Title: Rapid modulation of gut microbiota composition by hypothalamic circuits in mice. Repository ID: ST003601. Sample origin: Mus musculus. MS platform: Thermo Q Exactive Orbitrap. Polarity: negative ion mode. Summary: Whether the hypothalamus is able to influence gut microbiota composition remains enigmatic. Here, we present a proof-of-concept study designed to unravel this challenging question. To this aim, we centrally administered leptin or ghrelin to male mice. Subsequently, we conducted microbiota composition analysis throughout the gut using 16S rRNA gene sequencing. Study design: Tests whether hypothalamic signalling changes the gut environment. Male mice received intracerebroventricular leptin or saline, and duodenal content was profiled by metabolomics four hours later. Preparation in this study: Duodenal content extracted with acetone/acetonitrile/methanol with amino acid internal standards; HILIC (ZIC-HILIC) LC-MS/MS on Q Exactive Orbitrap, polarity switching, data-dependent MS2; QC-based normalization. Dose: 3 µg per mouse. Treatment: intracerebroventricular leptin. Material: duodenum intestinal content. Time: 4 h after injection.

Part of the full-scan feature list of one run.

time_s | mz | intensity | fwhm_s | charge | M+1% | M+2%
366 | 183.057 | 4.8e4 | 26 | - | - | -
366 | 159.067 | 4.7e4 | 16 | - | - | -
366 | 139.005 | 4.6e4 | 30 | - | - | -
366 | 249.061 | 4.6e4 | 30 | - | - | -
366 | 172.027 | 4.6e4 | 13 | - | - | -
366 | 85.030 | 4.4e4 | 53 | - | - | -
366 | 191.010 | 4.3e4 | 46 | - | - | -
366 | 138.861 | 4.2e4 | 16 | - | - | -
366 | 137.000 | 3.9e4 | 16 | - | - | -
366 | 118.017 | 3.6e4 | 53 | - | - | -
366 | 158.992 | 3.2e4 | 30 | - | - | -
366 | 122.026 | 2.9e4 | 13 | - | - | -
366 | 191.995 | 2.9e4 | 13 | - | - | -
366 | 116.908 | 2.8e4 | 20 | - | - | -
366 | 187.099 | 2.8e4 | 40 | - | - | -
369 | 146.029 | 6.1e5 | 26 | - | - | -
369 | 239.044 | 5.7e5 | 10 | - | - | -
369 | 718.361 | 5.2e5 | 13 | - | - | -
369 | 149.047 | 3.4e5 | 16 | - | - | -
369 | 173.058 | 2.7e5 | 13 | - | - | -
369 | 136.864 | 2.2e5 | 23 | - | - | -
369 | 209.013 | 2.1e5 | 20 | - | - | -
369 | 225.008 | 2.0e5 | 13 | - | - | -
369 | 113.990 | 2.0e5 | 40 | - | - | -
369 | 228.982 | 1.7e5 | 39 | - | - | -
369 | 84.991 | 1.3e5 | 36 | - | - | -
369 | 254.981 | 1.2e5 | 13 | - | - | -
369 | 177.041 | 1.2e5 | 13 | - | - | -
369 | 498.289 | 1.2e5 | 20 | - | - | -
369 | 130.931 | 1.0e5 | 20 | - | - | -
369 | 170.944 | 1.0e5 | 13 | - | - | -
369 | 113.001 | 9.0e4 | 16 | - | - | -
369 | 161.047 | 6.7e4 | 20 | - | - | -
369 | 124.016 | 5.7e4 | 26 | - | - | -
369 | 150.036 | 5.5e4 | 39 | - | - | -
369 | 114.021 | 5.3e4 | 13 | - | - | -
369 | 82.946 | 5.0e4 | 33 | - | - | -
369 | 109.042 | 4.8e4 | 39 | - | - | -
369 | 190.929 | 4.8e4 | 23 | - | - | -
369 | 118.905 | 4.6e4 | 23 | - | - | -
369 | 113.026 | 4.5e4 | 39 | - | - | -
369 | 116.037 | 4.2e4 | 33 | - | - | -
369 | 194.989 | 3.9e4 | 30 | - | - | -
369 | 140.011 | 3.8e4 | 26 | - | - | -
369 | 110.001 | 3.4e4 | 36 | - | - | -
369 | 73.971 | 3.0e4 | 36 | - | - | -
369 | 84.944 | 2.9e4 | 36 | - | - | -
372 | 247.093 | 5.6e5 | 13 | - | - | -
372 | 199.038 | 4.7e5 | 13 | - | - | -
372 | 762.388 | 4.4e5 | 13 | 1 | 36 | -
372 | 706.313 | 2.3e5 | 23 | - | - | -
372 | 226.057 | 1.8e5 | 16 | - | - | -
372 | 201.036 | 1.6e5 | 13 | - | - | -
372 | 417.120 | 1.5e5 | 10 | - | - | -
372 | 493.294 | 1.0e5 | 10 | - | - | -
372 | 690.320 | 6.5e4 | 20 | - | - | -
372 | 346.060 | 6.2e4 | 13 | - | - | -
372 | 122.001 | 5.3e4 | 46 | - | - | -
372 | 88.005 | 4.2e4 | 30 | - | - | -
372 | 452.302 | 4.0e4 | 102 | - | - | -
372 | 137.026 | 3.8e4 | 46 | - | - | -
372 | 158.083 | 3.8e4 | 36 | - | - | -
372 | 244.985 | 3.6e4 | 40 | - | - | -
372 | 91.022 | 2.6e4 | 36 | - | - | -
376 | 90.981 | 1.9e5 | 75 | - | - | -
376 | 479.149 | 7.2e4 | 13 | - | - | -
376 | 163.062 | 4.3e4 | 30 | - | - | -
376 | 175.003 | 3.8e4 | 20 | - | - | -
376 | 165.043 | 3.5e4 | 59 | - | - | -
376 | 173.083 | 2.6e4 | 36 | - | - | -
379 | 128.574 | 4.1e5 | 23 | - | - | -
379 | 742.540 | 8.1e4 | 20 | - | - | -
379 | 71.795 | 3.0e4 | 20 | - | - | -
379 | 480.276 | 2.9e4 | 20 | - | - | -
382 | 514.325 | 6.3e5 | 23 | - | - | -
382 | 507.273 | 4.3e5 | 13 | - | - | -
382 | 271.127 | 8.2e4 | 23 | - | - | -
382 | 707.317 | 7.7e4 | 20 | - | - | -
382 | 433.236 | 7.4e4 | 23 | - | - | -
382 | 129.040 | 3.6e4 | 13 | - | - | -
382 | 121.031 | 3.4e4 | 46 | - | - | -
382 | 127.940 | 2.5e4 | 26 | - | - | -
385 | 528.299 | 6.2e5 | 13 | - | - | -
385 | 509.288 | 2.1e5 | 16 | - | - | -
385 | 91.028 | 1.7e5 | 78 | - | - | -
385 | 772.533 | 1.6e5 | 13 | - | - | -
385 | 91.017 | 3.7e4 | 39 | - | - | -
389 | 774.547 | 4.2e5 | 16 | 1 | 44 | 21
389 | 704.298 | 3.9e5 | 10 | - | - | -
389 | 748.531 | 2.7e5 | 17 | 1 | 38 | -
389 | 216.099 | 2.6e5 | 13 | - | - | -
389 | 511.303 | 2.4e5 | 10 | - | - | -
389 | 469.257 | 1.2e5 | 13 | - | - | -
389 | 140.987 | 1.0e5 | 20 | - | - | -
389 | 467.278 | 6.6e4 | 20 | - | - | -
389 | 192.034 | 4.5e4 | 30 | - | - | -
389 | 90.990 | 3.7e4 | 36 | - | - | -
389 | 225.062 | 3.5e4 | 50 | - | - | -
389 | 94.012 | 3.2e4 | 46 | - | - | -
392 | 722.514 | 6.2e5 | 13 | 1 | 45 | 16
392 | 746.514 | 6.1e5 | 17 | 1 | 52 | -
392 | 750.548 | 4.4e5 | 13 | 1 | 41 | -
392 | 189.005 | 4.2e5 | 13 | - | - | -
392 | 168.982 | 1.9e5 | 17 | - | - | -
392 | 161.010 | 1.3e5 | 13 | - | - | -
392 | 778.577 | 5.7e4 | 20 | 1 | 51 | -
392 | 163.026 | 3.9e4 | 53 | - | - | -
395 | 764.526 | 5.9e5 | 17 | 1 | 45 | -
395 | 790.541 | 5.1e5 | 13 | 1 | 48 | 21
395 | 179.003 | 2.8e5 | 13 | - | - | -
395 | 91.029 | 1.3e5 | 20 | - | - | -
395 | 883.536 | 9.1e4 | 13 | 1 | 45 | -
399 | 885.552 | 6.8e5 | 20 | 1 | 48 | 18
399 | 762.511 | 5.2e5 | 13 | 1 | 40 | -
399 | 194.997 | 2.3e5 | 13 | - | - | -
399 | 777.565 | 3.1e4 | 20 | - | - | -
402 | 139.008 | 2.9e5 | 13 | - | - | -
402 | 857.522 | 2.8e5 | 20 | 1 | 45 | -
402 | 80.966 | 2.4e5 | 23 | - | - | -
402 | 752.560 | 9.6e4 | 17 | - | - | -
409 | 714.509 | 6.9e5 | 13 | - | - | -
412 | 859.534 | 1.5e5 | 13 | - | - | -
412 | 271.127 | 1.3e5 | 26 | - | - | -
412 | 68.994 | 5.2e4 | 52 | - | - | -
415 | 861.552 | 5.9e5 | 16 | 1 | 57 | 12
415 | 91.027 | 1.7e5 | 36 | - | - | -
415 | 79.956 | 5.9e4 | 16 | - | - | -
418 | 128.825 | 4.2e5 | 16 | - | - | -
418 | 496.271 | 2.0e5 | 16 | - | - | -
418 | 129.073 | 4.2e4 | 13 | - | - | -
425 | 180.982 | 6.1e5 | 13 | - | - | -
425 | 706.313 | 4.2e5 | 13 | 1 | 37 | -
425 | 194.997 | 2.6e5 | 10 | - | - | -
425 | 528.262 | 2.5e5 | 16 | - | - | -
425 | 723.480 | 2.5e5 | 16 | 2 | 70 | -
425 | 218.050 | 9.3e4 | 19 | - | - | -
428 | 243.171 | 5.7e5 | 13 | - | - | -
428 | 134.866 | 5.3e5 | 10 | - | - | -
428 | 178.978 | 2.2e5 | 49 | - | - | -
428 | 182.981 | 2.0e5 | 23 | - | - | -
428 | 182.978 | 1.1e5 | 13 | - | - | -
428 | 177.041 | 1.0e5 | 10 | - | - | -
428 | 160.045 | 9.2e4 | 62 | - | - | -
428 | 134.001 | 8.5e4 | 62 | - | - | -
428 | 182.923 | 5.1e4 | 36 | - | - | -
428 | 433.236 | 4.7e4 | 29 | - | - | -
428 | 112.017 | 2.9e4 | 26 | - | - | -
432 | 85.030 | 4.6e5 | 45 | - | - | -
432 | 281.051 | 4.4e5 | 16 | - | - | -
432 | 297.046 | 4.3e5 | 13 | - | - | -
432 | 135.972 | 3.5e5 | 62 | - | - | -
432 | 83.026 | 2.1e5 | 39 | - | - | -
432 | 221.031 | 1.4e5 | 10 | - | - | -
432 | 409.236 | 1.3e5 | 26 | 1 | 24 | -
432 | 83.014 | 1.1e5 | 45 | - | - | -
432 | 365.036 | 7.7e4 | 13 | - | - | -
432 | 82.947 | 6.0e4 | 55 | - | - | -
432 | 112.053 | 5.6e4 | 39 | - | - | -
432 | 435.252 | 4.5e4 | 13 | - | - | -
435 | 178.816 | 5.6e5 | 10 | - | - | -
435 | 176.818 | 3.1e5 | 10 | - | - | -
435 | 180.814 | 2.9e5 | 10 | - | - | -
435 | 166.995 | 2.7e5 | 68 | - | - | -
435 | 229.006 | 1.6e5 | 58 | - | - | -
435 | 184.994 | 1.5e5 | 65 | - | - | -
435 | 96.010 | 1.1e5 | 55 | - | - | -
435 | 90.994 | 8.8e4 | 36 | - | - | -
435 | 182.047 | 6.7e4 | 39 | - | - | -
435 | 164.048 | 6.6e4 | 39 | - | - | -
435 | 122.001 | 4.9e4 | 36 | - | - | -
435 | 183.056 | 3.7e4 | 29 | - | - | -
435 | 205.036 | 3.7e4 | 29 | - | - | -
435 | 163.016 | 2.7e4 | 26 | - | - | -
438 | 224.763 | 7.1e5 | 13 | - | - | -
438 | 810.531 | 6.9e5 | 10 | 1 | 43 | 12
438 | 124.926 | 6.3e5 | 16 | - | - | -
438 | 254.933 | 4.9e5 | 13 | - | - | -
438 | 252.935 | 4.6e5 | 13 | - | - | -
438 | 495.119 | 4.1e5 | 13 | 1 | 21 | -
438 | 220.767 | 4.1e5 | 10 | - | - | -
438 | 834.530 | 3.6e5 | 13 | - | - | -
438 | 328.224 | 2.9e5 | 13 | 1 | 15 | -
438 | 187.039 | 1.8e5 | 16 | - | - | -
438 | 226.761 | 1.6e5 | 13 | - | - | -
438 | 199.997 | 1.4e5 | 13 | - | - | -
438 | 84.991 | 1.4e5 | 68 | - | - | -
438 | 592.364 | 1.2e5 | 16 | 2 | 55 | -
438 | 150.036 | 8.3e4 | 62 | - | - | -
438 | 196.055 | 5.1e4 | 36 | - | - | -
438 | 150.993 | 4.7e4 | 32 | - | - | -
438 | 452.302 | 4.6e4 | 32 | - | - | -
438 | 161.010 | 2.5e4 | 29 | - | - | -
441 | 230.998 | 2.3e5 | 71 | - | - | -
441 | 241.980 | 1.8e5 | 16 | - | - | -
441 | 160.045 | 1.6e5 | 56 | - | - | -
441 | 214.057 | 1.4e5 | 23 | - | - | -
441 | 376.224 | 1.3e5 | 10 | - | - | -
441 | 130.024 | 1.1e5 | 52 | - | - | -
441 | 239.030 | 9.4e4 | 39 | - | - | -
441 | 293.176 | 9.0e4 | 36 | - | - | -
